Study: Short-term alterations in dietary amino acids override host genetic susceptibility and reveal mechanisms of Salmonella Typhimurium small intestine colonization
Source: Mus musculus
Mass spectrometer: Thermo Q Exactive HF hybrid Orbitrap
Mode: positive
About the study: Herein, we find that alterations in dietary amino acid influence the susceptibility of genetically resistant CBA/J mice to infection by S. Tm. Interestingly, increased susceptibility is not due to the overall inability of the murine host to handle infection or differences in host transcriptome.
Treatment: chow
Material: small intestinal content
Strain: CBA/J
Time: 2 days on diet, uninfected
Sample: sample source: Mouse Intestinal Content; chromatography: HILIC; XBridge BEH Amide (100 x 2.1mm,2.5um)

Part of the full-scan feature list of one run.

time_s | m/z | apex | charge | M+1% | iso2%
457 | 274.140 | 5.2e5 | 1 | 12 | -
457 | 365.139 | 1.7e6 | 1 | 16 | -
457 | 499.266 | 1.6e6 | 1 | 28 | -
457 | 815.387 | 6.8e5 | 1 | 40 | -
458 | 440.250 | 4.1e5 | 1 | 16 | -
458 | 231.098 | 8.1e5 | 1 | 10 | -
458 | 198.043 | 6.2e5 | - | - | -
458 | 437.767 | 4.5e5 | - | - | -
458 | 453.282 | 4.3e5 | 1 | 25 | -
459 | 188.092 | 6.2e5 | 1 | 11 | -
459 | 518.806 | 1.9e6 | 2 | 50 | -
459 | 437.265 | 1.1e6 | - | - | -
460 | 559.381 | 1.3e6 | - | - | -
460 | 291.155 | 4.9e5 | - | - | -
460 | 309.075 | 4.3e5 | - | - | -
461 | 370.197 | 1.2e6 | - | - | -
461 | 302.135 | 9.6e5 | - | - | -
461 | 290.123 | 5.8e5 | - | - | -
461 | 431.225 | 4.4e5 | 1 | 16 | -
461 | 334.161 | 1.0e6 | 1 | 15 | -
461 | 374.182 | 5.9e5 | - | - | -
461 | 600.335 | 5.3e5 | 1 | 29 | -
461 | 253.093 | 5.0e5 | 1 | 12 | -
461 | 265.085 | 2.2e6 | 1 | 10 | 6
461 | 428.250 | 5.0e5 | - | - | -
462 | 435.727 | 6.8e5 | 1 | 14 | -
462 | 258.110 | 1.2e6 | 1 | 8 | -
462 | 373.281 | 1.7e6 | 1 | 19 | -
462 | 245.113 | 1.0e6 | - | - | -
462 | 304.150 | 1.0e6 | 1 | 14 | -
462 | 359.240 | 3.6e6 | 1 | 18 | 2
462 | 227.103 | 1.6e6 | - | - | -
463 | 345.177 | 6.8e5 | - | - | -
463 | 387.187 | 7.2e5 | 1 | 18 | -
463 | 243.145 | 6.2e5 | 1 | 13 | -
463 | 870.447 | 4.2e5 | - | - | -
464 | 548.250 | 4.3e5 | 1 | 23 | -
464 | 173.092 | 1.6e6 | 1 | 8 | -
465 | 450.161 | 5.9e5 | 1 | 21 | -
465 | 330.141 | 4.5e5 | - | - | -
465 | 781.392 | 1.8e6 | 1 | 26 | 5
465 | 286.151 | 9.7e5 | 1 | 11 | -
465 | 232.129 | 4.3e5 | - | - | -
465 | 253.148 | 4.8e5 | 1 | 11 | -
466 | 297.108 | 3.5e6 | 1 | 14 | -
466 | 657.320 | 1.0e6 | 1 | 33 | 7
466 | 816.482 | 9.1e5 | 1 | 38 | 10
466 | 274.092 | 6.7e5 | 1 | 14 | -
466 | 362.156 | 1.7e6 | - | - | -
466 | 229.118 | 3.6e6 | - | - | -
467 | 323.127 | 7.1e5 | - | - | -
468 | 256.129 | 6.0e5 | 1 | 13 | -
469 | 355.198 | 1.1e6 | 1 | 16 | -
469 | 156.150 | 6.8e5 | - | - | -
469 | 390.198 | 5.6e5 | - | - | -
469 | 201.087 | 2.2e6 | - | - | -
469 | 360.150 | 1.3e6 | 1 | 16 | -
469 | 226.119 | 6.5e5 | - | - | -
469 | 326.182 | 4.2e5 | - | - | -
469 | 149.064 | 1.8e6 | - | - | -
469 | 365.105 | 9.9e5 | - | - | -
470 | 234.087 | 1.3e6 | 1 | 13 | -
470 | 190.098 | 1.2e6 | - | - | -
470 | 602.278 | 9.4e5 | 1 | 24 | -
470 | 219.098 | 1.1e6 | - | - | -
470 | 891.435 | 6.2e5 | 2 | 93 | -
470 | 413.178 | 6.9e5 | 1 | 17 | -
470 | 169.058 | 4.4e5 | - | - | -
470 | 101.071 | 4.3e5 | - | - | -
471 | 490.177 | 5.3e5 | 1 | 24 | -
471 | 359.265 | 9.3e5 | 1 | 21 | -
471 | 102.055 | 2.3e6 | 1 | 4 | -
471 | 264.119 | 8.9e5 | 1 | 16 | -
472 | 242.186 | 5.2e5 | 1 | 14 | -
472 | 289.151 | 1.2e6 | 1 | 12 | -
473 | 256.093 | 1.4e6 | 1 | 10 | -
473 | 157.153 | 1.3e6 | - | - | -
473 | 145.145 | 1.2e6 | 1 | 9 | -
473 | 85.076 | 5.0e5 | - | - | -
473 | 186.160 | 5.0e5 | - | - | -
473 | 342.141 | 4.6e5 | - | - | -
474 | 324.130 | 6.8e5 | 1 | 19 | -
474 | 546.288 | 8.0e5 | 1 | 21 | -
474 | 331.125 | 5.8e5 | 1 | 16 | -
474 | 286.053 | 5.5e5 | - | - | -
474 | 357.249 | 4.7e5 | - | - | -
474 | 233.150 | 8.4e5 | 1 | 12 | -
474 | 459.197 | 2.4e6 | 1 | 23 | -
474 | 763.943 | 1.5e6 | 2 | 81 | -
474 | 431.225 | 4.5e5 | - | - | -
474 | 595.356 | 4.2e5 | 1 | 33 | -
475 | 290.135 | 1.5e6 | - | - | -
475 | 534.241 | 6.5e5 | 1 | 25 | -
475 | 365.218 | 4.4e5 | 1 | 25 | -
475 | 191.103 | 1.3e6 | - | - | -
475 | 206.102 | 1.2e6 | 1 | 11 | -
475 | 230.122 | 6.6e5 | - | - | -
475 | 287.117 | 2.3e6 | 1 | 14 | 5
475 | 190.119 | 6.9e5 | - | - | -
475 | 291.130 | 5.1e5 | - | - | -
476 | 230.114 | 1.7e6 | - | - | -
476 | 361.198 | 8.7e5 | 1 | 23 | -
476 | 88.040 | 4.6e5 | - | - | -
476 | 331.234 | 4.8e5 | 1 | 24 | -
476 | 482.192 | 1.1e6 | 1 | 17 | -
476 | 288.075 | 7.1e5 | 1 | 10 | -
476 | 348.176 | 5.8e5 | 1 | 20 | 9
476 | 248.113 | 5.5e5 | - | - | -
476 | 617.814 | 4.7e5 | 2 | 62 | -
477 | 492.242 | 1.6e6 | - | - | -
477 | 333.177 | 5.8e5 | 1 | 17 | -
477 | 244.093 | 5.5e5 | 1 | 12 | -
477 | 156.077 | 4.8e5 | - | - | -
477 | 200.103 | 8.9e5 | 1 | 10 | -
478 | 167.118 | 1.1e6 | 1 | 14 | -
478 | 486.221 | 4.7e5 | 1 | 18 | -
478 | 239.114 | 4.6e5 | - | - | -
478 | 274.103 | 6.8e5 | 1 | 10 | -
478 | 368.229 | 4.8e5 | - | - | -
478 | 314.109 | 3.3e6 | 1 | 13 | -
478 | 189.087 | 6.6e5 | - | - | -
479 | 492.744 | 7.8e5 | 2 | 32 | -
479 | 515.248 | 7.1e5 | 1 | 20 | -
479 | 104.107 | 6.8e5 | - | - | -
479 | 360.188 | 5.5e5 | 1 | 18 | -
479 | 129.139 | 4.5e5 | - | - | -
479 | 280.092 | 1.0e6 | 1 | 8 | -
479 | 219.098 | 1.1e6 | 1 | 10 | -
479 | 543.243 | 4.4e5 | 1 | 23 | -
479 | 356.181 | 1.6e6 | 1 | 20 | -
479 | 189.087 | 8.8e5 | 1 | 9 | -
480 | 252.171 | 1.2e6 | - | - | -
480 | 376.171 | 7.4e5 | - | - | -
481 | 294.181 | 1.5e6 | - | - | -
481 | 184.108 | 1.3e6 | 1 | 8 | -
481 | 199.121 | 8.3e5 | - | - | -
481 | 395.240 | 4.6e5 | 1 | 28 | -
482 | 561.811 | 5.5e5 | 2 | 56 | -
482 | 87.056 | 6.5e5 | - | - | -
482 | 116.034 | 4.7e5 | - | - | -
482 | 230.186 | 6.2e5 | - | - | -
483 | 419.177 | 4.8e5 | 1 | 21 | -
483 | 859.412 | 1.4e6 | 2 | 87 | -
483 | 564.213 | 1.3e6 | 1 | 22 | -
483 | 569.169 | 4.6e5 | 1 | 24 | -
483 | 326.182 | 6.6e5 | - | - | -
484 | 359.265 | 6.4e5 | 1 | 18 | -
485 | 177.087 | 2.1e6 | 1 | 8 | -
485 | 231.145 | 2.6e6 | 1 | 9 | -
485 | 362.175 | 5.9e5 | 1 | 13 | -
485 | 414.202 | 4.6e5 | 1 | 24 | -
485 | 511.251 | 4.1e5 | - | - | -
486 | 184.028 | 7.8e5 | - | - | -
486 | 333.165 | 5.6e5 | - | - | -
487 | 83.061 | 1.2e6 | 1 | 5 | -
487 | 269.161 | 1.1e6 | 1 | 15 | -
487 | 113.084 | 4.8e5 | - | - | -
487 | 398.240 | 6.3e5 | - | - | -
487 | 304.150 | 6.1e5 | - | - | -
487 | 230.077 | 5.7e5 | 1 | 9 | -
488 | 113.090 | 1.9e6 | - | - | -
488 | 301.114 | 8.1e5 | 1 | 13 | -
488 | 204.098 | 2.1e6 | - | - | -
488 | 393.286 | 1.4e6 | 1 | 24 | -
488 | 343.198 | 1.3e6 | 1 | 17 | -
488 | 176.103 | 3.5e6 | - | - | -
488 | 337.110 | 6.2e5 | 1 | 13 | -
488 | 239.139 | 5.8e5 | - | - | -
489 | 319.140 | 9.9e5 | - | - | -
489 | 303.155 | 6.5e5 | 1 | 14 | 13
489 | 288.203 | 3.3e6 | 1 | 13 | -
489 | 320.145 | 6.4e5 | - | - | -
490 | 379.128 | 6.7e5 | 1 | 15 | -
490 | 264.071 | 6.1e5 | 1 | 13 | -
490 | 475.251 | 4.2e5 | 1 | 20 | -
490 | 228.050 | 9.6e5 | 1 | 11 | -
490 | 508.277 | 4.2e5 | - | - | -
490 | 221.113 | 1.5e6 | - | - | -
490 | 462.219 | 6.6e5 | 1 | 20 | -
491 | 159.077 | 3.4e6 | 1 | 7 | -
491 | 796.456 | 9.6e5 | 2 | 83 | -
491 | 682.364 | 8.5e5 | 2 | 86 | -
491 | 437.251 | 7.4e5 | - | - | -
492 | 375.192 | 1.1e6 | 1 | 24 | -
492 | 322.143 | 3.0e6 | 1 | 13 | 5
492 | 351.160 | 5.8e5 | 1 | 17 | -
492 | 473.308 | 6.1e5 | - | - | -
492 | 430.193 | 5.4e5 | 1 | 18 | -
492 | 261.119 | 5.0e5 | - | - | -
493 | 260.197 | 1.6e6 | 1 | 15 | -
493 | 272.088 | 7.3e5 | - | - | -
493 | 751.357 | 5.9e5 | 2 | 105 | -
493 | 290.135 | 5.7e5 | 1 | 15 | 13
493 | 388.219 | 4.1e5 | - | - | -
493 | 254.125 | 6.6e5 | - | - | -
494 | 678.382 | 7.2e5 | - | - | -
494 | 405.198 | 6.7e5 | 1 | 16 | -
494 | 505.311 | 5.7e5 | 2 | 55 | -
494 | 735.253 | 2.3e6 | 1 | 32 | -
494 | 274.103 | 2.2e6 | 1 | 11 | -
